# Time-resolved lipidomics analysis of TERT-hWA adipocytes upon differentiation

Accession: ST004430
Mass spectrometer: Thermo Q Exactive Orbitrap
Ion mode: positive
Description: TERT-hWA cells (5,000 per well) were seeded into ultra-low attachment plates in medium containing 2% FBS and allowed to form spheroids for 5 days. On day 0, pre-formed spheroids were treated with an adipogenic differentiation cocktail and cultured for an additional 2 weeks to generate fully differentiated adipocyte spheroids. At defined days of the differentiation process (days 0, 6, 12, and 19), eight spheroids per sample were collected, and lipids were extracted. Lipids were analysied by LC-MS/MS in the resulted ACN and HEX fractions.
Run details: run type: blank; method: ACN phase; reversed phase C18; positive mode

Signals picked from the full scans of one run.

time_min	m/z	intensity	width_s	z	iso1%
21.45	631.810	4.5e4	29	-	-
21.45	701.410	4.3e4	27	-	-
21.50	810.753	7.3e4	72	-	-
21.50	923.748	6.5e4	19	-	-
21.50	310.201	6.3e4	186	-	-
21.50	392.229	4.7e4	21	-	-
21.50	463.132	4.7e4	37	-	-
21.50	628.194	4.4e4	24	-	-
21.55	297.279	4.6e4	32	-	-
21.55	441.211	4.6e4	21	-	-
21.55	341.094	4.0e4	13	-	-
21.59	379.253	5.6e4	80	-	-
21.59	268.155	5.2e4	46	-	-
21.59	815.712	4.9e4	11	-	-
21.63	346.032	4.6e4	30	-	-
21.68	897.732	8.8e4	13	-	-
21.68	263.082	5.0e4	123	-	-
21.68	330.264	4.9e4	30	-	-
21.68	377.269	4.4e4	40	-	-
21.72	258.207	5.2e4	66	-	-
21.72	374.327	5.1e4	43	-	-
21.72	306.944	4.8e4	40	-	-
21.72	381.341	4.3e4	13	-	-
21.72	391.258	3.8e4	35	-	-
21.77	954.757	5.0e4	19	-	-
21.77	322.296	4.5e4	40	-	-
21.77	286.165	4.4e4	43	-	-
21.81	616.817	1.1e5	1235	-	-
21.81	709.826	7.6e4	984	-	-
21.86	305.246	7.6e4	668	-	-
21.86	289.141	5.5e4	43	-	-
21.86	298.246	5.1e4	144	-	-
21.86	315.150	4.9e4	67	-	-
21.86	300.114	4.5e4	88	-	-
21.90	289.178	4.4e4	75	-	-
21.90	252.217	4.3e4	32	-	-
21.90	344.186	3.9e4	24	-	-
21.95	672.527	5.0e4	13	-	-
21.95	845.801	4.4e4	14	-	-
21.95	601.472	4.4e4	29	-	-
22.04	300.217	6.2e4	271	-	-
22.04	321.206	5.6e4	101	-	-
22.04	495.835	4.8e4	43	-	-
22.04	463.132	4.8e4	56	-	-
22.04	504.361	4.6e4	21	-	-
22.04	267.269	4.3e4	19	-	-
22.08	824.769	7.5e4	11	-	-
22.08	322.223	5.2e4	99	-	-
22.13	651.868	1.1e5	876	-	-
22.13	829.727	8.0e4	16	-	-
22.13	456.230	5.6e4	40	-	-
22.13	348.202	5.5e4	24	-	-
22.13	272.259	5.4e4	117	-	-
22.13	297.279	4.3e4	21	-	-
22.13	339.178	4.2e4	72	-	-
22.17	701.410	4.4e4	27	-	-
22.17	376.061	3.9e4	24	-	-
22.22	555.178	5.1e4	74	-	-
22.22	604.791	4.6e4	96	-	-
22.35	694.833	9.2e4	1080	-	-
22.35	279.180	4.7e4	64	-	-
22.39	321.241	5.5e4	119	-	-
22.39	288.225	5.3e4	139	-	-
22.39	271.227	5.2e4	274	-	-
22.39	432.919	4.6e4	64	-	-
22.39	538.146	4.6e4	61	-	-
22.39	371.102	4.1e4	35	-	-
22.44	261.131	5.9e4	756	-	-
22.44	316.212	5.6e4	64	-	-
22.44	301.163	5.3e4	16	-	-
22.44	457.351	4.8e4	24	-	-
22.44	268.155	4.6e4	32	-	-
22.44	291.157	4.4e4	67	-	-
22.48	381.341	5.9e4	90	-	-
22.52	295.943	5.3e4	160	-	-
22.52	367.210	5.3e4	56	-	-
22.52	346.032	4.7e4	50	-	-
22.52	563.371	4.7e4	101	-	-
22.52	304.212	4.7e4	42	-	-
22.52	267.232	4.4e4	16	-	-
22.52	307.152	4.3e4	24	-	-
22.52	954.757	4.1e4	21	-	-
22.52	898.797	3.9e4	32	-	-
22.57	462.147	9.0e4	354	-	-
22.57	327.382	5.3e4	101	-	-
22.57	613.184	5.1e4	11	-	-
22.57	659.515	4.5e4	32	-	-
22.57	385.293	4.3e4	32	-	-
22.61	357.204	4.8e4	50	-	-
22.61	638.657	4.3e4	21	-	-
22.70	439.873	5.2e4	85	-	-
22.70	421.889	4.9e4	37	-	-
22.70	845.801	4.9e4	37	-	-
22.70	289.178	4.7e4	34	-	-
22.75	818.782	8.5e4	1059	-	-
22.75	752.792	7.4e4	1037	-	-
22.75	441.211	5.2e4	69	-	-
22.75	409.272	5.0e4	32	-	-
22.75	291.194	4.4e4	50	-	-
22.75	349.237	4.2e4	37	-	-
22.79	375.214	6.1e4	491	-	-
22.83	563.822	5.3e4	140	-	-
22.88	909.790	8.1e4	42	-	-
22.88	258.170	5.8e4	282	-	-
22.88	830.808	4.8e4	19	-	-
22.88	300.114	4.8e4	61	-	-
22.92	904.834	8.6e4	37	1	68
22.92	514.876	7.4e4	827	-	-
22.92	348.202	5.7e4	50	-	-
22.92	389.113	4.1e4	42	-	-
22.97	267.232	5.2e4	34	-	-
22.97	355.173	4.5e4	21	-	-
22.97	369.298	4.4e4	74	-	-
22.97	507.860	4.2e4	11	-	-
23.01	833.243	4.9e4	77	-	-
23.01	464.294	4.5e4	87	-	-
23.01	524.396	4.0e4	13	-	-
23.05	265.105	5.8e4	343	-	-
23.05	665.461	5.4e4	104	-	-
23.14	301.164	5.4e4	85	-	-
23.14	271.227	5.3e4	13	-	-
23.14	367.210	4.3e4	53	-	-
23.19	280.176	4.5e4	37	-	-
23.19	279.194	4.0e4	19	-	-
23.28	456.230	5.1e4	69	-	-
23.28	803.544	5.0e4	122	-	-
23.28	672.527	4.9e4	109	-	-
23.32	344.186	4.3e4	26	-	-
23.36	311.221	5.8e4	173	-	-
23.36	353.194	5.7e4	411	-	-
23.36	257.175	4.3e4	42	-	-
23.36	289.141	4.1e4	19	-	-
23.41	427.246	6.0e4	103	-	-
23.41	489.877	4.7e4	21	-	-
23.41	355.174	4.5e4	27	-	-
23.41	659.514	4.0e4	19	-	-
23.45	421.889	5.5e4	32	-	-
23.45	357.204	5.2e4	42	-	-
23.45	631.810	4.8e4	42	-	-
23.45	409.272	4.1e4	24	-	-
23.50	341.094	5.8e4	106	-	-
23.50	585.477	4.4e4	16	-	-
23.50	672.778	3.9e4	16	-	-
23.54	279.180	4.8e4	79	-	-
23.54	304.212	4.7e4	42	-	-
23.54	284.222	4.6e4	16	-	-
23.54	305.172	4.3e4	26	-	-
23.58	377.269	5.6e4	196	-	-
23.58	322.296	4.7e4	37	-	-
23.58	289.178	4.6e4	40	-	-
23.58	257.211	4.3e4	24	-	-
23.63	375.214	6.2e4	37	-	-
23.63	328.248	4.6e4	58	-	-
23.67	538.146	5.4e4	95	-	-
23.72	538.801	5.7e4	307	-	-
23.72	341.267	5.3e4	61	-	-
23.72	359.859	5.0e4	21	-	-
23.72	638.657	4.3e4	34	-	-
23.76	392.229	5.4e4	69	-	-
23.80	253.121	5.2e4	37	-	-
23.80	531.478	4.8e4	32	-	-
23.80	258.207	4.5e4	42	-	-
23.85	309.284	5.3e4	226	-	-
23.85	563.371	4.5e4	32	-	-
23.85	845.801	4.5e4	16	-	-
23.85	281.211	4.0e4	29	-	-
23.89	334.332	4.6e4	27	-	-
23.94	556.944	6.7e4	276	-	-
23.94	555.177	4.9e4	53	-	-
23.94	400.298	4.8e4	53	-	-
23.94	346.032	4.0e4	40	-	-
23.98	316.212	5.2e4	117	-	-
23.98	820.779	5.1e4	87	-	-
23.98	283.973	4.7e4	37	-	-
24.03	420.969	7.7e4	688	-	-
24.03	402.358	5.5e4	109	-	-
24.03	291.157	4.9e4	77	-	-
24.03	507.860	4.7e4	13	-	-
24.03	303.985	4.5e4	42	-	-
24.07	310.223	5.9e4	274	-	-
24.07	439.873	5.4e4	106	-	-
24.07	321.241	5.1e4	11	-	-
24.07	307.152	4.7e4	48	-	-
24.07	406.281	4.6e4	40	-	-
24.07	407.280	4.4e4	24	-	-
24.11	300.181	5.1e4	143	-	-
24.11	344.035	4.8e4	122	-	-
24.11	371.102	3.9e4	16	-	-
24.16	286.166	4.8e4	19	-	-
24.16	330.264	4.3e4	21	-	-
24.16	371.885	4.2e4	48	-	-
24.20	334.838	4.4e4	27	-	-
24.20	489.877	4.2e4	26	-	-
24.20	594.603	4.1e4	24	-	-
24.25	363.930	1.1e5	1007	-	-
24.25	352.234	5.5e4	194	-	-
24.25	326.254	5.2e4	202	-	-
24.25	429.319	5.2e4	34	-	-
24.25	974.815	4.4e4	40	-	-
24.29	341.094	5.7e4	13	-	-
